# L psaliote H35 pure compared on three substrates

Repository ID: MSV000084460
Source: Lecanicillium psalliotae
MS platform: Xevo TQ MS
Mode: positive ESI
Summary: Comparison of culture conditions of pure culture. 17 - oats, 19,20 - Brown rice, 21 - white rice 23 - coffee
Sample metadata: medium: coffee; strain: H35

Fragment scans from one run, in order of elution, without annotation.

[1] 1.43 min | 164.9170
high: 162.8826; 149.0242; 148.0378; 147.9720; 136.0761; 122.0572; 91.0420; 82.9115; 82.0254. mid: 148.0750; 148.0262; 139.0712; 127.9771; 124.0504; 121.1215; 108.0410; 93.0619.

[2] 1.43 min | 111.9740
high: 94.0296.

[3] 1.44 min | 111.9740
high: 94.0294. mid: 70.0325. low: 109.9154; 95.0319.

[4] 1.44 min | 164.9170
high: 151.0190; 148.0745; 148.0467; 148.0350; 136.0794; 134.0606; 120.0420. mid: 153.0420; 150.0936; 150.0566; 150.0327; 149.0283; 147.0628; 139.9796; 137.0831; 132.0835; 132.0721; 126.0513; 124.0328; 122.0634; 121.0488; 120.0527; 117.0595; 83.9271; 80.9489. low: 146.0160; 137.0993; 124.9550.

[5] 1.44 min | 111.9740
high: 94.0293. mid: 84.0449; 66.0326.

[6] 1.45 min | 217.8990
high: 141.0102; 55.9562. mid: 209.7948; 204.0250; 202.9654; 202.9003; 202.0229; 199.0403; 184.0245; 183.9353; 178.9529; 177.0157; 163.0010; 153.0123; 143.0965; 142.9049; 135.0206; 118.9758; 111.9193; 111.8434; 95.9422; 77.0412; 74.0997.

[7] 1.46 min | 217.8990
high: 202.0882; 199.0612; 199.0224; 183.9332; 181.0179; 178.0057; 177.0135; 174.0355; 162.9998; 160.9080; 156.0985; 155.0650; 150.9598; 141.0052; 135.0046; 120.9735. mid: 201.0518; 182.9944; 178.9888; 171.0427; 160.9759; 159.9971; 147.1127; 145.0126; 137.0552; 119.0514; 118.9794; 100.9344.

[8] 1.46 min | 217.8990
high: 201.0441; 182.9498; 178.9596; 178.0806. mid: 204.0402; 202.0758; 179.0953; 179.0290; 178.9427; 177.0210; 176.0723; 175.9862; 174.0345; 171.0496; 168.9761; 156.0167; 155.0654; 149.0038; 148.9344; 141.0136; 141.0050; 139.0025; 132.9473; 119.0110; 113.0320; 106.9895; 96.9619; 91.0533.

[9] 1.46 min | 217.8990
high: 202.0950; 201.0452; 183.9303; 178.9608; 163.0310; 142.9053; 138.9619; 137.9854; 137.0177; 134.9694. mid: 204.0609; 204.0258; 202.0197; 178.9946; 177.0116; 176.0246; 174.0725; 166.9611; 166.1218; 160.0301; 159.0246; 158.8967; 146.9588; 138.9768; 135.0055; 130.9998; 108.0441; 69.9888.

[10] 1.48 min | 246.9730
high: 188.9076; 165.9576. mid: 207.9649; 206.9830; 206.9164; 166.9422; 161.0200; 102.0136. low: 234.1421; 231.1299; 231.0286; 231.0083; 229.0950; 229.0675; 227.9934; 226.9801; 204.9905; 204.9212; 189.1031; 186.9162; 186.9078; 183.9692; 167.9579; 166.9667; 166.0115; 162.9993; 144.9130; 142.9201.

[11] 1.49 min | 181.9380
high: 97.9687. mid: 141.9588. low: 164.9727; 150.0508; 149.8252; 143.0285; 142.9889; 136.1276; 136.0744; 132.0491; 131.9766; 118.1433; 116.1582; 107.9117; 104.1146; 100.9578; 100.9313; 98.9980; 98.9612; 71.9344; 66.0569.

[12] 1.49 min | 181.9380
high: 97.9687. mid: 141.9578. low: 164.0704; 155.0372; 150.0495; 143.9927; 143.9330; 143.0242; 142.9896; 141.9954; 140.9811; 128.9927; 126.0546; 126.0088; 116.9716; 113.9643; 98.9640; 98.0796; 96.0707; 95.9737; 56.9390.
